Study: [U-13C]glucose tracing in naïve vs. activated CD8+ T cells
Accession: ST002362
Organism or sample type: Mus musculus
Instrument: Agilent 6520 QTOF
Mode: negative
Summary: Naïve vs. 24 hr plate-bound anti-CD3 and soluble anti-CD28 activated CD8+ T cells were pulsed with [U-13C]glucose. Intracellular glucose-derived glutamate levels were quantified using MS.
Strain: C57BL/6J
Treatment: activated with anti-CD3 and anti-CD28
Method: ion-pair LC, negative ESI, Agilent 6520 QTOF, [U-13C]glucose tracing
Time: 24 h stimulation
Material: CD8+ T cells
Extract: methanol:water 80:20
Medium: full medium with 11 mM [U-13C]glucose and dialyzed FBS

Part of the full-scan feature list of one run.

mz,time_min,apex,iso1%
172.043,3.83,2.6e3,-
245.000,3.83,2.3e3,-
481.022,3.83,2.0e3,-
369.018,3.83,1.7e3,-
315.008,3.84,1.7e3,-
173.032,3.84,1.4e3,-
551.025,3.84,1.3e3,-
146.020,3.84,1.2e3,-
319.012,3.84,1.8e3,-
345.012,3.84,1.8e3,-
263.015,3.84,1.3e3,-
265.009,3.84,1.3e3,-
163.001,3.84,1.8e3,-
487.025,3.84,1.7e3,-
347.011,3.84,1.6e3,-
533.029,3.84,1.5e3,-
217.023,3.85,2.1e3,-
325.010,3.85,1.7e3,-
397.018,3.85,1.6e3,-
471.025,3.85,1.5e3,-
385.016,3.85,1.6e3,-
369.013,3.85,1.6e3,-
397.013,3.85,1.6e3,-
543.030,3.85,1.3e3,-
277.004,3.86,1.8e3,-
473.015,3.86,1.5e3,-
459.026,3.86,1.5e3,-
220.996,3.86,1.5e3,-
311.017,3.86,1.5e3,-
182.996,3.86,1.4e3,-
525.029,3.86,1.2e3,-
150.031,3.87,2.8e3,-
395.019,3.87,1.5e3,-
563.027,3.87,1.4e3,-
251.007,3.87,1.3e3,-
287.009,3.87,1.5e3,-
255.008,3.87,1.4e3,-
173.027,3.87,1.4e3,-
249.002,3.88,2.0e3,-
305.018,3.88,1.7e3,-
497.025,3.88,1.4e3,-
269.003,3.88,2.0e3,-
303.004,3.88,1.8e3,-
427.022,3.88,1.6e3,-
363.018,3.88,1.6e3,-
187.042,3.88,1.5e3,-
191.012,3.88,1.4e3,-
551.031,3.88,1.3e3,-
181.000,3.88,1.3e3,-
213.004,3.88,1.3e3,-
541.033,3.88,1.2e3,-
359.012,3.88,1.9e3,-
236.097,3.88,1.6e3,-
369.015,3.88,1.5e3,-
221.000,3.88,1.4e3,-
239.008,3.88,1.3e3,-
569.031,3.88,1.2e3,-
375.013,3.89,1.9e3,-
455.016,3.89,1.8e3,-
327.014,3.89,1.8e3,-
419.017,3.89,1.7e3,-
475.019,3.89,1.4e3,-
539.024,3.89,1.3e3,-
335.004,3.89,2.2e3,-
451.024,3.89,1.6e3,-
301.010,3.90,1.7e3,-
409.019,3.90,1.5e3,-
549.027,3.90,1.5e3,-
505.023,3.90,1.4e3,-
385.010,3.90,1.8e3,-
162.998,3.90,1.7e3,-
223.008,3.90,1.6e3,-
265.002,3.90,1.5e3,-
407.020,3.90,1.3e3,-
577.033,3.90,1.3e3,-
563.032,3.90,1.2e3,-
219.068,3.90,4.2e3,-
177.005,3.90,2.2e3,-
295.023,3.90,1.8e3,-
531.014,3.90,1.7e3,-
325.008,3.90,1.7e3,-
455.022,3.90,1.5e3,-
471.024,3.90,1.5e3,-
191.016,3.90,1.3e3,-
341.012,3.91,2.4e3,-
265.007,3.91,1.8e3,-
391.015,3.91,1.7e3,-
121.027,3.91,1.2e3,-
189.054,3.91,2.9e3,-
251.082,3.91,1.8e3,-
221.001,3.91,1.5e3,-
453.020,3.91,1.5e3,-
255.012,3.91,1.4e3,-
445.025,3.92,1.6e3,-
193.072,3.92,1.4e3,-
287.012,3.92,1.4e3,-
218.997,3.92,1.3e3,-
132.048,3.92,2.7e3,-
220.996,3.92,1.7e3,-
226.012,3.92,1.6e3,-
360.183,3.92,1.6e3,-
321.013,3.92,1.6e3,-
166.014,3.92,1.5e3,-
315.013,3.92,1.4e3,-
517.020,3.92,1.4e3,-
237.007,3.92,1.4e3,-
553.032,3.92,1.2e3,-
131.042,3.93,3.1e3,-
233.078,3.93,3.0e3,-
349.016,3.93,2.7e3,-
144.041,3.93,1.5e3,-
376.150,3.93,1.5e3,-
190.064,3.93,3.8e3,-
248.070,3.93,3.3e3,-
161.046,3.93,3.2e3,-
363.024,3.93,2.1e3,-
413.024,3.93,2.0e3,-
261.082,3.93,2.0e3,-
369.019,3.93,2.0e3,-
319.007,3.93,1.8e3,-
375.147,3.93,1.7e3,-
377.017,3.93,1.6e3,-
287.008,3.93,1.6e3,-
260.089,3.93,1.3e3,-
557.027,3.93,1.3e3,-
249.071,3.93,4.3e3,-
279.061,3.93,2.0e3,-
228.069,3.93,2.0e3,-
273.019,3.93,1.9e3,-
329.009,3.93,1.7e3,-
283.012,3.93,1.5e3,-
371.016,3.93,1.4e3,-
235.006,3.94,4.5e3,-
164.013,3.94,3.5e3,-
259.008,3.94,2.4e3,-
250.074,3.94,2.0e3,-
449.019,3.94,2.0e3,-
188.057,3.94,1.9e3,-
269.007,3.94,1.8e3,-
383.021,3.94,1.6e3,-
281.014,3.94,1.6e3,-
303.010,3.94,1.6e3,-
389.021,3.94,1.6e3,-
230.056,3.94,1.5e3,-
411.019,3.94,1.5e3,-
403.022,3.94,1.4e3,-
184.073,3.94,1.4e3,-
170.996,3.94,1.3e3,-
174.044,3.94,1.2e3,-
381.020,3.94,2.5e3,-
323.014,3.94,2.1e3,-
313.015,3.94,1.9e3,-
103.029,3.94,1.8e3,-
359.012,3.94,1.8e3,-
295.026,3.94,1.7e3,-
425.019,3.94,1.6e3,-
457.022,3.94,1.5e3,-
461.022,3.94,1.5e3,-
377.021,3.94,1.5e3,-
581.021,3.94,1.5e3,-
441.027,3.94,1.5e3,-
146.018,3.94,1.5e3,-
159.022,3.94,1.4e3,-
174.041,3.94,1.2e3,-
331.019,3.95,2.3e3,-
489.021,3.95,1.5e3,-
59.013,3.95,2.3e3,-
345.017,3.95,1.8e3,-
231.006,3.95,1.7e3,-
263.008,3.95,1.5e3,-
475.027,3.95,1.5e3,-
503.025,3.95,1.3e3,-
439.028,3.95,1.3e3,-
103.004,3.95,3.8e3,-
244.996,3.95,2.3e3,-
481.018,3.95,2.0e3,-
343.011,3.95,2.0e3,-
277.002,3.95,1.8e3,-
251.078,3.95,1.7e3,-
319.014,3.95,1.7e3,-
395.021,3.95,1.7e3,-
439.022,3.95,1.6e3,-
397.015,3.95,1.6e3,-
191.015,3.95,1.5e3,-
517.025,3.95,1.3e3,-
191.071,3.96,3.8e3,-
335.008,3.96,2.4e3,-
291.013,3.96,2.3e3,-
249.006,3.96,2.0e3,-
433.021,3.96,1.7e3,-
379.011,3.96,1.6e3,-
315.007,3.96,1.6e3,-
523.029,3.96,1.5e3,-
551.034,3.96,1.3e3,-
203.000,3.96,4.5e3,-
305.014,3.96,1.6e3,-
251.008,3.96,1.6e3,-
389.014,3.96,1.6e3,-
371.014,3.96,1.4e3,-
241.120,3.96,1.3e3,-
253.001,3.97,2.7e3,-
205.048,3.97,2.5e3,-
193.007,3.97,1.7e3,-
473.021,3.97,1.7e3,-
140.988,3.97,1.5e3,-
161.049,3.97,2.8e3,-
427.022,3.97,1.7e3,-
419.018,3.97,1.5e3,-
407.018,3.97,1.4e3,-
283.014,3.97,1.3e3,-
271.008,3.97,1.2e3,-
203.041,3.97,3.2e3,-
187.042,3.97,2.1e3,-
281.102,3.97,2.0e3,-
131.033,3.97,1.9e3,-
385.015,3.97,1.7e3,-
531.021,3.97,1.6e3,-
307.010,3.97,1.5e3,-
511.023,3.97,1.4e3,-
581.021,3.97,1.3e3,-
259.006,3.98,2.5e3,-
369.014,3.98,1.7e3,-
401.077,3.98,1.6e3,-
495.027,3.98,1.5e3,28
229.005,3.98,1.5e3,-
347.019,3.98,1.4e3,-
213.004,3.98,1.2e3,-
277.007,3.98,2.1e3,-
281.099,3.98,1.9e3,-
363.019,3.99,1.7e3,-
287.012,3.99,1.3e3,-
173.042,3.99,1.3e3,-
220.997,3.99,1.6e3,-
327.010,3.99,1.5e3,-
225.005,3.99,1.4e3,-
393.013,3.99,1.3e3,-
501.028,3.99,1.3e3,-
429.018,3.99,1.2e3,-
487.024,3.99,1.7e3,-
333.014,3.99,1.7e3,-
319.009,3.99,1.5e3,-
295.008,3.99,1.4e3,-
527.027,3.99,1.3e3,-
105.019,4.00,2.8e3,-
435.017,4.00,1.7e3,24
289.019,4.00,1.4e3,-
497.023,4.00,1.4e3,-
619.034,4.00,1.3e3,-
525.030,4.00,1.2e3,-
337.014,4.00,1.5e3,-
377.020,4.00,1.3e3,-
283.009,4.00,1.3e3,-
475.020,4.00,1.3e3,-
419.024,4.00,1.2e3,-
417.014,4.01,2.0e3,-
205.043,4.01,1.9e3,-
217.023,4.01,1.6e3,-
343.014,4.01,1.6e3,-
162.999,4.01,1.5e3,-
505.022,4.01,1.4e3,-
533.028,4.01,1.3e3,-
413.022,4.01,1.6e3,-
245.001,4.01,1.6e3,-
387.017,4.01,1.5e3,-
223.010,4.01,1.4e3,-
411.020,4.01,1.3e3,-
409.022,4.01,1.2e3,-
255.011,4.01,1.2e3,-
150.035,4.01,4.0e3,-
177.003,4.01,1.9e3,-
329.008,4.01,1.4e3,-
131.029,4.02,1.3e3,-
403.021,4.02,1.2e3,-
151.043,4.02,3.2e3,-
273.015,4.02,1.7e3,-
161.046,4.02,1.7e3,-
189.049,4.02,1.5e3,-
457.017,4.02,1.3e3,-
443.022,4.02,1.2e3,-
529.027,4.03,1.3e3,-
249.006,4.03,1.6e3,-
339.010,4.03,1.5e3,-
319.013,4.03,1.4e3,-
269.007,4.03,1.3e3,-
152.047,4.03,2.5e3,-
285.128,4.03,1.8e3,-
361.011,4.03,1.6e3,-
251.013,4.03,1.3e3,-
353.015,4.03,1.2e3,-
351.015,4.04,1.4e3,-
73.020,4.04,1.2e3,-
234.054,4.04,4.9e3,-
139.008,4.05,3.4e3,-
399.018,4.05,1.9e3,-
323.017,4.05,1.5e3,-
401.021,4.05,1.3e3,-
315.013,4.05,1.3e3,-
119.029,4.05,2.8e3,-
116.007,4.05,2.3e3,-
281.034,4.05,1.9e3,-
289.034,4.05,1.6e3,-
365.018,4.05,1.5e3,-
271.007,4.05,1.2e3,-
581.015,4.05,1.2e3,-
311.012,4.05,1.2e3,-
331.020,4.06,1.6e3,-
445.020,4.06,1.4e3,-
377.014,4.06,1.3e3,-
118.014,4.06,3.7e3,-
146.046,4.06,3.4e3,-
237.061,4.06,2.6e3,-
259.006,4.07,1.7e3,-
375.017,4.07,1.3e3,-
383.022,4.07,1.3e3,-
232.053,4.08,3.6e3,-
71.013,4.08,2.1e3,-
481.019,4.08,1.4e3,-
237.001,4.08,1.2e3,-
304.079,4.09,1.9e3,-
349.013,4.09,1.8e3,-
381.015,4.09,1.6e3,-
193.023,4.09,1.3e3,-
281.041,4.10,3.1e3,-
267.093,4.10,1.4e3,-
299.018,4.11,1.3e3,-
341.012,4.12,1.3e3,-
249.004,4.12,1.3e3,-
289.027,4.12,1.4e3,-
349.017,4.12,1.2e3,-
234.052,4.12,3.4e3,-
247.031,4.12,1.4e3,-
281.045,4.14,3.2e3,-
285.003,4.15,1.2e3,-
245.990,4.17,1.2e3,-
207.014,4.18,1.4e3,-
226.990,4.19,1.3e3,-
274.029,4.24,3.7e3,-
282.048,4.24,1.3e3,-
116.008,4.26,1.4e3,-
983.016,4.27,3.5e3,-
145.011,4.27,1.2e3,-
110.975,4.31,1.6e3,-
87.035,4.31,1.2e3,-
131.026,4.31,4.3e3,-
129.019,4.32,3.9e3,-
112.012,4.32,3.5e3,-
86.032,4.32,2.6e3,-
114.017,4.32,2.5e3,-
287.147,4.35,3.1e3,29
278.086,4.35,1.9e3,-
122.976,4.35,1.8e3,-
351.028,4.35,1.3e3,-
154.967,4.36,3.3e3,-
280.132,4.36,2.1e3,-
100.933,4.36,1.5e3,-
280.042,4.36,1.4e3,-
272.123,4.36,2.4e3,32
280.136,4.36,2.4e3,-
134.864,4.36,1.3e3,-
279.036,4.36,2.2e3,-
136.991,4.36,1.6e3,-
194.993,4.36,1.2e3,-
221.078,4.37,3.6e3,18
482.303,4.37,1.7e3,35
223.085,4.37,1.5e3,-
226.987,4.38,3.1e3,-
145.000,4.39,1.5e3,-
379.149,4.40,1.3e3,-
115.047,4.40,1.7e3,-
69.998,4.41,1.2e3,-
274.131,4.42,3.5e3,-
191.055,4.42,2.9e3,-
119.033,4.42,1.9e3,-
200.990,4.42,1.9e3,-
311.173,4.42,1.2e3,-
547.271,4.42,1.3e3,-
296.989,4.43,2.0e3,-
132.868,4.43,1.4e3,-
134.866,4.44,1.6e3,-
259.114,4.45,2.1e3,-
193.026,4.45,1.3e3,-
207.062,4.45,1.2e3,-
128.027,4.46,2.5e3,-
189.033,4.46,1.4e3,-
189.036,4.47,1.4e3,-
145.000,4.47,1.3e3,-
185.011,4.51,1.3e3,-
119.035,4.53,2.8e3,-
181.072,4.53,1.5e3,-
296.990,4.53,1.5e3,-
128.959,4.53,1.5e3,-
966.022,4.55,2.1e3,-
140.987,4.55,1.7e3,-
305.015,4.55,1.5e3,-
965.998,4.56,2.1e3,-
270.948,4.58,3.2e3,-
80.916,4.58,1.5e3,-
222.764,4.59,2.3e3,-
224.762,4.59,2.0e3,-
999.923,4.59,1.5e3,24
